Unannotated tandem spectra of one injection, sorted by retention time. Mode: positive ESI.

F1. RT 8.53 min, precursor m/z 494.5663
494.5650 1.000; 87.0403 0.078; 98.9835 0.076; 199.1626 0.063
212.1675 0.063; 156.0234 0.057; 229.0404 0.057; 83.0826 0.055
228.9983 0.055; 243.2811 0.053

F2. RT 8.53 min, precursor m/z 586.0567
558.0140 1.000; 475.9866 0.369; 293.2173 0.347; 245.9567 0.319
267.9413 0.319; 288.9305 0.319; 559.0314 0.319; 284.8294 0.312
255.0126 0.291; 455.9944 0.283

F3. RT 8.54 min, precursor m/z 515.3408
98.9842 1.000; 117.0897 0.543; 215.1582 0.509; 512.5054 0.440
283.2658 0.422; 166.1340 0.354; 99.0791 0.310; 225.9586 0.302
115.0716 0.259; 507.8016 0.241

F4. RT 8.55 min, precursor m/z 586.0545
586.0491 1.000; 558.0229 0.442; 176.1048 0.074; 213.0965 0.074
582.8670 0.074; 504.3250 0.072; 84.0453 0.066; 119.0864 0.066
331.9517 0.066; 120.9935 0.064

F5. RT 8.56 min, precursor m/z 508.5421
508.5486 1.000; 506.3333 0.053; 205.1171 0.051; 256.2597 0.046
505.3005 0.046; 175.1343 0.041; 271.2766 0.037; 493.3865 0.033
108.0761 0.032; 371.0645 0.032

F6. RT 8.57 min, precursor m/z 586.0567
586.0490 1.000; 558.0179 0.681; 87.0443 0.203; 208.9237 0.191
244.9223 0.159; 582.8821 0.159; 309.9530 0.144; 413.9765 0.137
205.2023 0.125; 214.0117 0.119

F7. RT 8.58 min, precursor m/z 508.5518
508.5443 1.000; 284.3020 0.082; 117.0840 0.064; 254.2475 0.047
431.2785 0.045; 491.3558 0.045; 229.0414 0.043; 241.2158 0.041
256.2697 0.041; 282.2827 0.041

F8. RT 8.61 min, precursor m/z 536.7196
282.2789 1.000; 175.1305 0.684; 117.0910 0.456; 233.1822 0.436
299.3019 0.368; 281.2967 0.288; 186.1269 0.276; 291.2206 0.272
87.0452 0.220; 195.1466 0.216

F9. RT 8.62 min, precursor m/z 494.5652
494.5667 1.000; 162.9093 0.044; 268.2994 0.043; 246.8293 0.037
395.0402 0.035; 399.7912 0.035; 146.0573 0.032; 275.8989 0.031
453.2497 0.031; 465.3813 0.031

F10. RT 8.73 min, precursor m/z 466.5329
466.5354 1.000; 225.0533 0.102; 126.0220 0.067; 439.2880 0.057
275.8292 0.053; 349.2003 0.051; 119.0844 0.049; 385.7410 0.049
267.1433 0.045; 301.0575 0.045

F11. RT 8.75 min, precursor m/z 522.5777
520.5747 1.000; 235.1631 0.608; 501.3150 0.565; 400.8032 0.493
89.0513 0.449; 188.9013 0.449; 423.3810 0.449; 241.8833 0.435
271.3220 0.420; 157.1262 0.406

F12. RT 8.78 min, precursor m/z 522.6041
522.5983 1.000; 190.8991 0.243; 520.5894 0.080; 189.1084 0.060
358.9545 0.060; 520.4186 0.060; 337.2159 0.052; 377.6928 0.050
471.4106 0.047; 201.8654 0.043

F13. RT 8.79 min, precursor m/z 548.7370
175.1340 1.000; 117.0904 0.750; 233.1731 0.332; 99.0791 0.279
146.1119 0.269; 108.0851 0.185; 291.2170 0.143; 115.0764 0.122
87.0430 0.120; 101.0974 0.108

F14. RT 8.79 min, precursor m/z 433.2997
98.9842 1.000; 433.2989 0.160; 194.9968 0.117; 197.0104 0.083
196.9747 0.074; 213.0050 0.072; 267.1736 0.060; 214.9998 0.041
333.2590 0.041

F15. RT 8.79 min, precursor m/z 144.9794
121.9664 1.000; 144.9814 0.350; 131.9614 0.172; 123.9648 0.045

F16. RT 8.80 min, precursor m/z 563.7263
282.2798 1.000; 310.3111 0.980; 117.0904 0.721; 561.3229 0.494
273.1886 0.271; 87.0451 0.251; 81.0301 0.219; 283.2813 0.198
233.1742 0.194; 331.2528 0.194

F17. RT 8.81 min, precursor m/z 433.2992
98.9844 1.000; 179.0021 0.128; 85.1019 0.079; 116.9966 0.071
281.1045 0.070; 80.9747 0.060; 197.0147 0.047; 431.3549 0.043

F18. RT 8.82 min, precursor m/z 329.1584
329.1561 1.000; 89.0587 0.101; 218.1884 0.092; 213.8665 0.074
162.9087 0.068; 204.8881 0.056; 284.8072 0.056; 226.1298 0.053
269.3022 0.053; 116.0492 0.050

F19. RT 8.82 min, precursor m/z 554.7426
117.0916 1.000; 175.1348 0.557; 233.1786 0.280; 244.1621 0.280
137.1050 0.245; 190.9028 0.204; 215.1451 0.185; 234.1793 0.163
137.0479 0.149; 407.3116 0.133

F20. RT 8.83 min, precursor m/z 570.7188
570.7207 1.000; 81.0327 0.249; 117.0871 0.142; 133.0865 0.136
568.5683 0.136; 431.2770 0.133; 568.4078 0.128; 157.1244 0.122
87.0440 0.119; 505.2453 0.113

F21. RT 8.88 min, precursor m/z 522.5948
522.6014 1.000; 520.5792 0.099; 361.0103 0.057; 85.0496 0.053
208.1190 0.049; 520.3706 0.049; 424.4617 0.043; 519.5801 0.040
84.0387 0.039; 162.9159 0.036

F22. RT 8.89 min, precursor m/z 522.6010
522.5962 1.000; 190.9032 0.091; 270.3123 0.070; 520.5644 0.064
188.9079 0.054; 343.7933 0.054; 389.0479 0.052; 87.0435 0.050
184.8825 0.050; 97.0646 0.046

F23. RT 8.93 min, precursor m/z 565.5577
310.3090 1.000; 565.5659 0.823; 282.2796 0.643; 117.0904 0.411
309.3298 0.404; 563.3793 0.331; 175.1329 0.286; 283.2826 0.208
281.2961 0.161; 349.2625 0.154

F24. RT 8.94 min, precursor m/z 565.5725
282.2793 1.000; 565.5696 0.863; 310.3106 0.612; 175.1326 0.359
283.2828 0.286; 117.0927 0.262; 146.1125 0.236; 311.3099 0.234
327.3397 0.189; 309.3277 0.159

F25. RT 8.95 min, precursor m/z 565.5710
565.5670 1.000; 310.3114 0.635; 282.2804 0.507; 175.1319 0.354
309.3279 0.279; 117.0909 0.242; 299.3037 0.171; 311.3155 0.136
281.2988 0.112; 146.1121 0.094

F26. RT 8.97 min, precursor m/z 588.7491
558.0141 1.000; 586.0579 0.757; 310.3164 0.263; 229.9600 0.217
413.9852 0.207; 175.1334 0.197; 342.3618 0.197; 286.7651 0.192
559.0321 0.192; 585.4604 0.187

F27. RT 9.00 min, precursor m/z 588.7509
558.0088 1.000; 586.0502 0.658; 186.1190 0.389; 310.3153 0.337
583.0766 0.285; 117.0919 0.275; 587.0421 0.275; 455.9872 0.270
255.1673 0.254; 81.0317 0.238

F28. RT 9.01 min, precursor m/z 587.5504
587.5539 1.000; 586.0456 0.461; 558.0118 0.193; 117.0926 0.140
186.1219 0.085; 413.9749 0.069; 87.0434 0.055; 393.9802 0.053
494.0035 0.051; 248.1597 0.050

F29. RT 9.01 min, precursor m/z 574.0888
117.0907 1.000; 175.1330 0.863; 186.1239 0.647; 233.1745 0.369
244.1640 0.245; 572.0365 0.232; 429.2812 0.199; 115.0769 0.193
81.0345 0.177; 99.0791 0.170

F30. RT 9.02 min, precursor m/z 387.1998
387.2005 1.000; 385.2563 0.527; 143.0141 0.130; 341.1934 0.130
329.3326 0.119; 339.3456 0.101; 88.9765 0.093; 223.0704 0.081
90.9757 0.078; 289.1728 0.078

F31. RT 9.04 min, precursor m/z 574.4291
117.0928 1.000; 175.1316 0.665; 233.1735 0.498; 81.0311 0.391
215.1478 0.266; 186.1294 0.263; 273.1850 0.263; 572.0347 0.221
166.1292 0.214; 99.0825 0.208

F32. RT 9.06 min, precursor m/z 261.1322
261.1305 1.000; 90.0908 0.096; 90.9761 0.065; 96.0481 0.065
231.0199 0.059; 241.8874 0.051; 162.9879 0.048

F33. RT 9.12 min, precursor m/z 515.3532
515.3564 1.000; 512.5015 0.238; 256.2637 0.132; 391.0738 0.113
267.1643 0.109; 283.2741 0.109; 513.5183 0.109; 81.0314 0.087
291.0978 0.085; 290.8336 0.083

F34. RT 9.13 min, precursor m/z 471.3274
471.3279 1.000; 469.3475 0.160; 469.2868 0.127; 115.0762 0.083
247.2431 0.075; 429.2382 0.072; 119.0800 0.070; 302.9764 0.062
306.9599 0.059; 468.5381 0.057

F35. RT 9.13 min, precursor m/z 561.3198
310.3106 1.000; 282.2799 0.972; 327.3368 0.140; 299.3060 0.139
309.3270 0.123; 281.2933 0.088; 559.3795 0.058

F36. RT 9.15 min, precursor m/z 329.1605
329.1561 1.000; 283.1494 0.150; 310.3053 0.091; 284.1560 0.086
116.0669 0.080; 190.8878 0.067; 327.3087 0.064; 162.9113 0.059
223.1714 0.056; 98.0639 0.043

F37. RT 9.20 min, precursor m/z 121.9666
121.9649 1.000; 83.0604 0.052

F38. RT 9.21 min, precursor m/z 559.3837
559.3794 1.000; 87.0450 0.105; 99.0818 0.092; 208.9136 0.092
556.3819 0.090; 223.0988 0.086; 513.3459 0.070; 557.3275 0.070
556.4451 0.064; 103.0373 0.062

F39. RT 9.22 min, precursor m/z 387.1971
387.1988 1.000; 385.2593 0.235; 341.1935 0.142; 385.2956 0.139
283.1530 0.104; 107.9724 0.058; 290.1852 0.058; 275.2118 0.055
195.0754 0.053; 111.1171 0.052

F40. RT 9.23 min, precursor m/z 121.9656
121.9660 1.000; 103.9575 0.060; 80.9384 0.050

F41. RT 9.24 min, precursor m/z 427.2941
190.9114 1.000; 90.9744 0.857; 408.2385 0.735; 162.9110 0.653
259.2380 0.633; 292.1917 0.633; 271.1375 0.613; 286.8676 0.531
293.1741 0.531; 283.0953 0.510

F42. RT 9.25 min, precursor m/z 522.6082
190.9032 1.000; 359.8180 0.284; 417.2328 0.252; 166.1023 0.226
353.2706 0.181; 203.1815 0.168; 495.2195 0.168; 520.3305 0.168
471.4866 0.161; 511.0055 0.161

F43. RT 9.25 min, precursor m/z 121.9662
121.9659 1.000; 122.0713 0.098; 122.0986 0.089

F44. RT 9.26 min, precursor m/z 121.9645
121.9659 1.000; 122.0983 0.193

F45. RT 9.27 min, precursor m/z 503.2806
503.2853 1.000; 501.3400 0.184; 457.2846 0.182; 458.2774 0.135
168.1509 0.086; 106.0861 0.080; 81.0708 0.071; 266.1440 0.071
165.9245 0.064; 330.2814 0.064

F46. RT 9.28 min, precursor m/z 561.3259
310.3125 1.000; 561.3216 0.838; 282.2801 0.755; 559.3773 0.571
559.5233 0.152; 299.3078 0.111; 457.2740 0.108; 327.3358 0.095
311.3125 0.076; 362.7345 0.069

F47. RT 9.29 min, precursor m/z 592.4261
310.3125 1.000; 592.4244 0.701; 589.3811 0.540; 117.0899 0.430
233.1782 0.413; 195.1525 0.316; 327.3360 0.285; 590.0714 0.275
273.1910 0.261; 590.3287 0.234

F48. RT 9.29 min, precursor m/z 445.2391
445.2383 1.000; 443.3350 0.420; 399.2369 0.226; 443.2968 0.106
424.4591 0.093; 209.0295 0.087; 163.0735 0.082; 401.2432 0.082
415.1028 0.074; 87.0447 0.065

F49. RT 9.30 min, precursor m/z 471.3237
471.3302 1.000; 468.5437 0.102; 123.0879 0.062; 223.1157 0.062
468.4279 0.061; 132.9844 0.057; 293.2153 0.055; 314.9865 0.052
138.1375 0.048; 333.0073 0.045

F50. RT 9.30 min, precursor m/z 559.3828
559.3812 1.000; 87.0449 0.160; 124.0853 0.154; 556.4427 0.131
515.3251 0.121; 535.0470 0.101; 527.2371 0.087; 556.3580 0.081
556.3873 0.079; 556.5685 0.079

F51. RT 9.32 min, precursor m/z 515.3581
515.3556 1.000; 190.9023 0.154; 503.6759 0.068; 98.9815 0.061
363.2511 0.046; 513.3558 0.046; 275.2765 0.045; 452.3182 0.045
269.8022 0.043; 411.3107 0.043

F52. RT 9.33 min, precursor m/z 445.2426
445.2422 1.000; 443.3334 0.697; 341.1986 0.161; 443.2909 0.159
399.2427 0.132; 107.9652 0.093; 135.1184 0.081; 184.8953 0.081
425.0692 0.081; 342.1997 0.076

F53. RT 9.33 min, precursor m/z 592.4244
592.4285 1.000; 310.3117 0.445; 589.3906 0.381; 589.5478 0.310
590.0679 0.255; 590.4135 0.197; 311.3037 0.190; 558.5680 0.174
283.2628 0.168; 309.3286 0.135

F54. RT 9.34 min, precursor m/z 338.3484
321.3177 1.000; 109.1012 0.768; 106.9445 0.607; 111.1161 0.554
322.2970 0.554; 135.1133 0.536; 290.8926 0.536; 225.2011 0.518
240.2807 0.518; 184.1702 0.500

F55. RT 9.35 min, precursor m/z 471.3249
471.3260 1.000; 468.5459 0.108; 261.2309 0.071; 190.9107 0.054
450.4455 0.054; 428.9860 0.052; 469.3449 0.051; 251.0510 0.047
84.0464 0.045; 353.2000 0.045

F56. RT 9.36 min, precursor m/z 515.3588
515.3525 1.000; 331.1621 0.087; 513.5070 0.083; 138.0643 0.076
133.0858 0.074; 283.1693 0.067; 199.0984 0.064; 404.9858 0.064
513.4153 0.064; 284.2652 0.057

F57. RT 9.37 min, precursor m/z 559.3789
559.3807 1.000; 515.3164 0.132; 556.5558 0.106; 557.5249 0.094
431.2799 0.087; 175.1323 0.085; 556.4977 0.083; 393.1767 0.077
284.2973 0.065; 161.1335 0.063

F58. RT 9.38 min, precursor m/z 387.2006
387.1979 1.000; 385.2567 0.185; 341.2015 0.078; 385.3003 0.076
80.9457 0.075; 97.9628 0.053; 385.1823 0.048; 237.1307 0.043
107.0766 0.040; 207.2099 0.035

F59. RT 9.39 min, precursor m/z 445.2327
443.3296 1.000; 443.2940 0.672; 400.2325 0.233; 80.9507 0.169
149.0476 0.169; 389.1907 0.169; 107.9401 0.159; 150.0281 0.143
409.3611 0.127; 376.1284 0.122

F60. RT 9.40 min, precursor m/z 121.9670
121.9661 1.000; 122.0946 0.106

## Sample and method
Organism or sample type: Homo sapiens
MS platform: maXis impact HD
Extract: 90% ethanol-water
Method: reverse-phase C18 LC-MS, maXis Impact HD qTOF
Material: stool (fecal swab)
Title: American Gut Phase 1 - Metabolomics
Keywords: human, stool, fecal, metabolome
